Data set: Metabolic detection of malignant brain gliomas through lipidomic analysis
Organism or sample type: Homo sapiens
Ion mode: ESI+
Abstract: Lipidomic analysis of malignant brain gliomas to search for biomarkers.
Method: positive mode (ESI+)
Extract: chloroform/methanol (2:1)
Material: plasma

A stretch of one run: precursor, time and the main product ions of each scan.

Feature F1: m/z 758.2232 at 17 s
|M/Z|Relative intensity|
|:-:|:-:|
|57.0610|4|
|60.0216|5|
|73.0476|29|
|91.0582|59|
|149.0453|20|
|165.0861|5|
|167.0559|68|
|184.0742|10|
|203.7661|5|
|225.0430|26|
|239.0946|20|
|281.0527|10|
|285.0107|10|
|299.0619|100|
|300.0638|7|
|344.9760|10|
|355.0739|18|
|359.0277|34|
|390.7788|6|
|429.0905|21|
|446.0079|6|
|468.2079|6|
|503.1074|23|

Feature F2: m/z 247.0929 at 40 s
|M/Z|Relative intensity|
|:-:|:-:|
|58.0659|2|
|59.0693|2|
|60.0664|1|
|60.0727|2|
|61.0697|1|
|80.9486|8|
|85.0292|1|
|96.9225|3|
|126.1281|89|
|127.1248|24|
|128.1348|87|
|129.1314|40|
|130.0632|3|
|130.1415|100|
|131.1384|45|
|132.0699|3|
|134.0764|2|
|148.0735|2|
|164.9308|2|
|186.9121|5|
|188.1602|2|
|204.9224|1|
|230.1706|8|

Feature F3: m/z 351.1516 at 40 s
|M/Z|Relative intensity|
|:-:|:-:|
|59.0614|6|
|80.9486|24|
|82.9456|14|
|96.9225|27|
|98.9197|13|
|126.1281|52|
|127.1246|5|
|128.1349|55|
|129.1316|63|
|130.1416|100|
|131.1385|81|
|158.0813|12|
|159.0849|8|
|161.0915|5|
|164.9312|18|
|173.1501|7|
|175.1565|18|
|176.1598|25|
|186.9124|32|
|188.1597|11|
|204.9222|5|
|230.1705|27|
|244.8715|18|
|246.8677|18|
|248.1807|17|
|291.0450|4|
|304.8272|7|
|333.2339|34|

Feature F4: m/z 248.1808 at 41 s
|M/Z|Relative intensity|
|:-:|:-:|
|60.0664|1|
|60.0726|1|
|61.0697|1|
|80.9485|1|
|126.1281|17|
|127.1248|15|
|128.1349|18|
|129.1316|26|
|130.0632|2|
|130.1415|30|
|131.1383|29|
|132.0698|1|
|132.1417|1|
|134.0764|1|
|148.0740|1|
|150.0801|1|
|230.1709|1|
|248.1809|100|

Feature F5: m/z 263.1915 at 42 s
|M/Z|Relative intensity|
|:-:|:-:|
|60.0664|2|
|61.0698|3|
|62.9828|1|
|80.9486|8|
|82.9456|11|
|87.0563|3|
|88.0531|3|
|88.0594|5|
|90.0661|1|
|124.9374|1|
|126.1280|1|
|127.0507|2|
|127.1251|23|
|128.0480|1|
|129.0576|3|
|129.1318|58|
|130.1417|41|
|131.1385|62|
|132.1417|2|
|142.9484|14|
|144.0635|2|
|161.0409|1|
|164.9303|100|
|203.0530|2|
|230.1701|4|
|244.8963|2|
|245.1815|19|
|263.1919|86|

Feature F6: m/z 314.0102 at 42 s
|M/Z|Relative intensity|
|:-:|:-:|
|62.9826|3|
|80.9486|100|
|82.9456|26|
|96.9224|2|
|104.0088|2|
|135.0032|2|
|135.9807|4|
|136.9646|17|
|138.9068|4|
|140.9038|3|
|144.0636|1|
|164.9302|4|
|182.0249|6|
|186.0738|1|
|196.8651|5|
|198.8626|8|
|204.9909|2|
|256.8208|3|
|296.0003|17|
|297.1235|1|
|314.0107|19|

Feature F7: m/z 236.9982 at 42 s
|M/Z|Relative intensity|
|:-:|:-:|
|59.0612|7|
|62.9826|4|
|80.9486|100|
|82.9457|4|
|83.0224|4|
|87.9775|1|
|96.9224|20|
|100.9176|3|
|103.0136|5|
|104.9930|2|
|105.0040|1|
|118.9721|1|
|120.0037|3|
|131.0088|1|
|132.9876|22|
|135.0034|4|
|147.0032|3|
|158.9643|1|
|163.0146|3|
|169.9857|1|
|176.0669|4|
|177.0281|1|
|177.0630|1|
|179.0375|3|
|236.9993|5|

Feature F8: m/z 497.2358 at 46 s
|M/Z|Relative intensity|
|:-:|:-:|
|57.0707|1|
|59.0613|3|
|71.0864|1|
|80.9486|22|
|82.9456|18|
|96.9223|3|
|98.9195|2|
|111.0439|1|
|135.0027|1|
|136.9645|2|
|138.9067|1|
|140.9039|1|
|142.9391|1|
|164.9302|2|
|180.9032|1|
|200.8596|1|
|208.8726|2|
|210.8699|2|
|224.8459|1|
|254.8238|1|
|295.9996|2|
|314.0108|5|
|326.7864|1|
|328.7843|1|
|333.0105|1|
|396.7516|1|
|479.2444|1|
|497.2359|100|

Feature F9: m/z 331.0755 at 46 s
|M/Z|Relative intensity|
|:-:|:-:|
|59.0613|2|
|80.9486|6|
|82.9456|11|
|96.9225|1|
|142.9481|1|
|144.0633|2|
|147.0531|35|
|148.0568|6|
|162.0765|6|
|163.0799|1|
|164.9303|10|
|184.0401|1|
|210.8696|2|
|263.1484|1|
|273.0338|2|
|274.0548|1|
|288.9811|13|
|289.9841|3|
|331.0759|100|

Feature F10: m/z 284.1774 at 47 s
|M/Z|Relative intensity|
|:-:|:-:|
|59.0613|2|
|64.9782|2|
|69.0342|1|
|80.9486|58|
|85.0114|1|
|87.0270|3|
|90.9773|7|
|92.0171|1|
|96.9224|7|
|98.9196|7|
|115.0217|16|
|123.0421|2|
|135.0030|1|
|143.0163|2|
|149.0186|1|
|158.9642|3|
|160.0431|3|
|163.0846|1|
|164.9306|4|
|175.0423|1|
|197.0789|2|
|197.1154|1|
|211.0943|1|
|223.1066|2|
|223.1418|3|
|243.1106|10|
|266.0531|2|
|284.1801|100|

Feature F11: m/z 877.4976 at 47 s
|M/Z|Relative intensity|
|:-:|:-:|
|80.9486|24|
|82.9457|5|
|105.0027|3|
|135.0040|2|
|244.8715|3|
|292.1962|2|
|306.8744|2|
|877.4996|100|

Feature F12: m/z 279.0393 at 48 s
|M/Z|Relative intensity|
|:-:|:-:|
|56.0450|2|
|57.0709|2|
|80.9486|10|
|82.9455|23|
|149.0234|36|
|164.9302|12|
|279.0395|100|

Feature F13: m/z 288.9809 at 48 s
|M/Z|Relative intensity|
|:-:|:-:|
|80.9486|10|
|147.0531|100|
|148.0570|4|
|162.0766|10|
|288.9812|11|

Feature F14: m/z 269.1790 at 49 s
|M/Z|Relative intensity|
|:-:|:-:|
|59.0612|3|
|80.9486|100|
|82.9456|54|
|85.0112|1|
|87.0270|2|
|92.0172|2|
|115.0217|15|
|123.0421|3|
|126.0751|1|
|143.0163|2|
|160.0430|6|
|164.9304|3|
|181.0837|5|
|208.8727|10|
|228.0847|1|
|252.0359|2|
|269.1788|71|

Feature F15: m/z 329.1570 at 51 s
|M/Z|Relative intensity|
|:-:|:-:|
|59.0613|1|
|123.0419|1|
|147.0531|100|
|162.0766|15|
|164.9304|2|
|181.0838|1|
|183.0633|1|
|197.0788|1|
|197.1151|2|
|255.1207|2|
|288.9811|42|
|329.1567|5|

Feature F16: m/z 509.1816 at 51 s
|M/Z|Relative intensity|
|:-:|:-:|
|57.0708|8|
|59.0612|2|
|61.0405|12|
|65.0394|2|
|80.9486|1|
|83.0499|30|
|91.0549|1|
|98.9847|2|
|141.0699|1|
|147.1166|2|
|151.0155|3|
|159.0807|2|
|163.0157|5|
|175.0157|4|
|181.0266|1|
|184.1698|3|
|227.0476|2|
|239.0472|1|
|260.9926|2|
|337.0240|66|
|338.0274|4|
|393.0868|100|
|394.0899|7|
|449.1496|40|
|450.1534|5|

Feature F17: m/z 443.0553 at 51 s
|M/Z|Relative intensity|
|:-:|:-:|
|59.0601|16|
|59.0634|6|
|80.9472|3|
|119.0479|3|
|123.0402|5|
|137.0559|2|
|139.0715|2|
|181.0838|6|
|195.0994|3|
|197.1133|2|
|219.1133|16|
|234.1363|6|
|237.1468|3|
|241.0949|6|
|253.1416|3|
|311.1823|3|
|313.1615|3|
|330.9942|16|
|346.0191|3|
|352.9759|19|
|361.0410|24|
|362.0442|2|
|367.9994|7|
|369.0077|3|
|383.0233|100|
|383.2409|2|
|384.0263|7|
|443.0552|54|

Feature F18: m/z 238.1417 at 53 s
|M/Z|Relative intensity|
|:-:|:-:|
|57.0344|1|
|59.0500|48|
|77.0394|1|
|79.0550|1|
|95.0497|2|
|105.0341|100|
|115.0761|2|
|117.0913|1|
|123.0445|1|
|127.0733|1|
|156.1387|2|
|163.0756|55|
|238.1416|23|

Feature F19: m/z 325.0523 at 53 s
|M/Z|Relative intensity|
|:-:|:-:|
|59.0612|100|
|60.0646|1|
|80.9486|3|
|88.1129|1|
|98.0970|1|
|133.0652|1|
|142.9386|2|
|156.1386|1|
|174.1490|3|
|191.1071|2|
|208.0560|1|
|209.0635|4|
|230.0478|1|
|244.0327|11|
|249.0821|6|
|250.0901|3|
|258.0475|2|
|265.0535|1|
|283.0955|3|
|285.0596|6|
|290.1093|9|
|291.1169|49|
|309.0592|2|

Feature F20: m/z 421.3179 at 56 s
|M/Z|Relative intensity|
|:-:|:-:|
|57.0702|4|
|59.0606|2|
|119.0495|3|
|209.1286|5|
|218.1295|1|
|275.1756|2|
|292.2022|5|
|293.1855|5|
|302.1867|11|
|303.1899|1|
|376.2600|100|
|377.2633|15|
|394.2716|2|
|421.3180|10|

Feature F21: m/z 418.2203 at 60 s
|M/Z|Relative intensity|
|:-:|:-:|
|69.0343|1|
|91.0549|4|
|92.0582|2|
|107.0861|3|
|108.0894|1|
|119.0860|100|
|120.0892|69|
|121.0925|18|
|133.0652|2|
|134.0685|1|
|135.0806|3|
|136.0842|2|
|189.0315|3|
|245.0941|2|

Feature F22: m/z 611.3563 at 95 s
|M/Z|Relative intensity|
|:-:|:-:|
|59.0612|2|
|61.9271|1|
|83.0109|1|
|111.0424|3|
|127.0373|2|
|155.0682|1|
|165.0213|1|
|171.0632|2|
|184.0739|1|
|243.1216|1|
|351.7985|1|
|400.1433|1|
|509.2735|1|
|510.2775|1|
|543.2011|1|
|549.9211|1|
|611.3596|100|

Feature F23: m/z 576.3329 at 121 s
|M/Z|Relative intensity|
|:-:|:-:|
|69.0343|3|
|83.0500|2|
|91.0550|2|
|107.0862|1|
|111.0446|3|
|119.0860|100|
|120.0894|4|
|129.0554|1|
|133.0653|13|
|135.0809|3|
|243.1017|1|
|263.1277|6|
|397.2011|2|
|531.2752|11|
|532.2773|1|

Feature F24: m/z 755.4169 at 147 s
|M/Z|Relative intensity|
|:-:|:-:|
|59.0613|100|
|88.1128|15|
|755.4171|14|

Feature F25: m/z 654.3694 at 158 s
|M/Z|Relative intensity|
|:-:|:-:|
|53.9570|2|
|57.0709|7|
|59.0615|2|
|67.0552|2|
|88.1129|2|
|111.8799|2|
|127.9007|2|
|143.0862|4|
|147.1175|12|
|161.0957|3|
|165.0314|81|
|173.0369|12|
|225.9982|2|
|227.2742|2|
|229.0986|3|
|239.0829|3|
|241.0633|16|
|275.0465|2|
|297.1254|23|
|353.1876|56|
|354.1914|4|
|525.2187|9|
|581.2854|23|
|582.2847|3|
|637.3426|100|
|638.3456|21|

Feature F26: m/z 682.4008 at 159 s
|M/Z|Relative intensity|
|:-:|:-:|
|56.0188|1|
|57.0708|8|
|67.0552|2|
|98.9846|2|
|143.0858|7|
|147.1166|12|
|148.1178|2|
|165.0315|100|
|173.0365|12|
|229.0981|6|
|239.0833|8|
|241.0619|25|
|297.1255|30|
|298.1282|2|
|317.9470|2|
|353.1884|72|
|353.2595|2|
|354.1906|8|
|525.2158|15|
|581.2799|31|
|582.2838|6|
|637.3423|90|
|638.3438|20|
|682.3994|18|

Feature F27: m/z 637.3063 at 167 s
|M/Z|Relative intensity|
|:-:|:-:|
|57.0706|9|
|83.0500|10|
|141.0244|5|
|147.1173|10|
|234.1134|6|
|269.7509|6|
|449.1507|21|
|535.5555|6|
|581.2430|13|
|618.5401|6|
|637.3042|100|

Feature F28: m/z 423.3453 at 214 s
|M/Z|Relative intensity|
|:-:|:-:|
|88.1129|67|
|88.9972|1|
|149.0236|2|
|202.7875|1|
|423.3458|100|

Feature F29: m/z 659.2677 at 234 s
|M/Z|Relative intensity|
|:-:|:-:|
|51.8233|6|
|56.2366|7|
|58.2173|7|
|75.6951|7|
|79.5127|9|
|87.5793|7|
|89.0604|11|
|193.3513|8|
|320.6386|9|
|627.7111|8|
|659.2659|100|

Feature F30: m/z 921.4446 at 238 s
|M/Z|Relative intensity|
|:-:|:-:|
|259.0128|5|
|301.1415|50|
|318.9142|6|
|384.4077|6|
|552.5405|6|
|557.8703|7|
|643.2922|100|
|644.2955|27|

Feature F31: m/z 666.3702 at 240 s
|M/Z|Relative intensity|
|:-:|:-:|
|57.0708|13|
|83.0500|3|
|147.1169|13|
|175.0164|3|
|223.0522|24|
|226.0602|2|
|244.9972|4|
|271.2057|4|
|279.1145|10|
|301.1337|2|
|321.0301|2|
|321.8887|2|
|364.3706|2|
|433.1565|14|
|453.1255|10|
|477.9553|2|
|509.1883|15|
|565.2515|9|
|621.3115|100|
|622.3201|18|
|666.3689|10|

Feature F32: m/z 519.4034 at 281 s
|M/Z|Relative intensity|
|:-:|:-:|
|59.0614|7|
|66.0639|1|
|92.0912|1|
|97.1023|1|
|104.1076|2|
|130.1597|1|
|237.1470|2|
|239.1621|100|
|240.1656|6|
|303.2297|23|
|400.4073|1|
|519.4028|58|

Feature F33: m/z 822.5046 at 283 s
|M/Z|Relative intensity|
|:-:|:-:|
|58.0351|2|
|84.9710|2|
|86.0974|7|
|125.0004|3|
|152.0072|8|
|164.0069|26|
|175.8990|2|
|184.0738|38|
|190.0162|2|
|203.1437|16|
|219.1749|100|
|220.1788|9|
|241.1572|4|
|270.1825|2|
|282.1472|8|
|325.1531|16|
|368.1590|26|
|386.1689|4|
|586.3250|9|
|804.5612|3|
|822.5036|65|

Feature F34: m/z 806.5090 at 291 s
|M/Z|Relative intensity|
|:-:|:-:|
|94.0275|4|
|97.9045|3|
|137.0200|4|
|152.0069|69|
|203.1440|9|
|219.1747|100|
|220.1785|22|
|221.1817|5|
|241.1567|20|
|286.7135|4|
|370.1742|32|
|490.2772|4|
|594.0726|5|
|630.7783|5|
|806.5064|74|

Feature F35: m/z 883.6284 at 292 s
|M/Z|Relative intensity|
|:-:|:-:|
|61.9186|4|
|100.8577|5|
|127.1118|6|
|279.9560|6|
|301.1419|9|
|327.2537|11|
|376.3124|5|
|413.2665|100|
|414.2706|7|
|493.3514|78|
|494.3555|9|

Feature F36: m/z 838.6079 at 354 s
|M/Z|Relative intensity|
|:-:|:-:|
|66.0553|2|
|68.0591|2|
|86.0973|19|
|125.0004|13|
|184.0737|100|
|189.8047|2|
|202.1019|2|
|780.5559|12|
|781.5678|3|

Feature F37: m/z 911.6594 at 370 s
|M/Z|Relative intensity|
|:-:|:-:|
|93.0069|5|
|135.0779|4|
|206.1642|6|
|413.2676|100|
|414.2712|10|
|521.3834|93|
|522.3854|23|
|582.0766|6|
|708.0261|7|
|769.7481|6|

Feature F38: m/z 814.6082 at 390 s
|M/Z|Relative intensity|
|:-:|:-:|
|60.0814|3|
|86.0972|17|
|104.1073|1|
|125.0003|9|
|184.0738|100|
|185.0771|2|
|398.6682|1|
|416.7895|1|
|756.5582|13|
|757.5609|5|

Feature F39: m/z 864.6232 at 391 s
|M/Z|Relative intensity|
|:-:|:-:|
|60.0817|2|
|86.0972|17|
|125.0001|10|
|184.0737|100|
|185.0762|2|
|565.6549|1|
|806.5713|14|
|807.5775|2|

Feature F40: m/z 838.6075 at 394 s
|M/Z|Relative intensity|
|:-:|:-:|
|60.0818|2|
|86.0972|20|
|104.1077|1|
|125.0002|12|
|133.0587|1|
|184.0738|100|
|185.0775|2|
|780.5524|16|

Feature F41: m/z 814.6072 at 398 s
|M/Z|Relative intensity|
|:-:|:-:|
|60.0817|4|
|86.0971|16|
|125.0002|9|
|184.0737|100|
|756.5577|16|
|757.5573|4|

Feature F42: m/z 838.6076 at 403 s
|M/Z|Relative intensity|
|:-:|:-:|
|60.0816|4|
|71.0738|1|
|86.0972|19|
|104.1075|2|
|125.0002|10|
|184.0738|100|
|185.0768|2|
|780.5553|14|
|781.5590|3|

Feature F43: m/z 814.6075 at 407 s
|M/Z|Relative intensity|
|:-:|:-:|
|60.0817|4|
|71.0738|1|
|86.0971|16|
|104.1074|1|
|125.0003|10|
|184.0737|100|
|185.0764|1|
|756.5573|17|
|757.5586|4|

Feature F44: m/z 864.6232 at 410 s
|M/Z|Relative intensity|
|:-:|:-:|
|60.0818|3|
|65.9143|1|
|70.9867|1|
|86.0972|18|
|113.0593|1|
|125.0000|10|
|134.9858|1|
|184.0738|100|
|203.1505|1|
|282.3399|2|
|489.7810|2|
|657.9479|1|
|673.0253|2|
|806.5708|16|

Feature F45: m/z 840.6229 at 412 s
|M/Z|Relative intensity|
|:-:|:-:|
|60.0817|3|
|86.0971|17|
|104.1076|1|
|125.0002|9|
|184.0737|100|
|185.0774|2|
|782.5709|14|
|783.5734|3|

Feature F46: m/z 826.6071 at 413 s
|M/Z|Relative intensity|
|:-:|:-:|
|60.0816|1|
|86.0972|16|
|125.0002|11|
|152.0517|1|
|157.1062|1|
|184.0737|100|
|185.0768|1|
|256.7412|1|
|267.0043|1|
|328.9119|1|
|515.5611|1|
|543.0387|1|
|660.8835|2|
|760.0968|1|
|768.5540|10|
|769.5490|2|

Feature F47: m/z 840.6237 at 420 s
|M/Z|Relative intensity|
|:-:|:-:|
|60.0816|2|
|86.0972|16|
|125.0001|10|
|184.0738|100|
|359.9476|1|
|443.9950|1|
|782.5729|15|
|783.5668|2|

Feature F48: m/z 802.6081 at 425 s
|M/Z|Relative intensity|
|:-:|:-:|
|60.0816|1|
|86.0973|16|
|92.0850|2|
|125.0003|8|
|184.0737|100|
|224.0674|2|
|284.8377|2|
|413.2686|7|
|744.5547|19|
|745.5573|3|

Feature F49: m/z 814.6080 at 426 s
|M/Z|Relative intensity|
|:-:|:-:|
|60.0817|4|
|71.0738|1|
|86.0972|17|
|104.1076|1|
|125.0002|9|
|184.0738|100|
|185.0772|2|
|756.5546|16|
|757.5585|4|

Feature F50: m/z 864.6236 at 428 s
|M/Z|Relative intensity|
|:-:|:-:|
|60.0817|5|
|86.0973|18|
|125.0004|13|
|184.0738|100|
|185.0769|1|
|411.7081|1|
|672.0078|1|
|806.5727|14|
|807.5709|1|

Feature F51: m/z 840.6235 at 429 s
|M/Z|Relative intensity|
|:-:|:-:|
|60.0817|2|
|86.0972|16|
|110.9746|1|
|125.0003|7|
|184.0737|100|
|185.0767|1|
|197.9839|1|
|388.7663|1|
|513.1140|2|
|555.7240|1|
|596.0856|1|
|782.4435|1|
|782.5705|11|
|783.5779|2|
|811.2986|1|
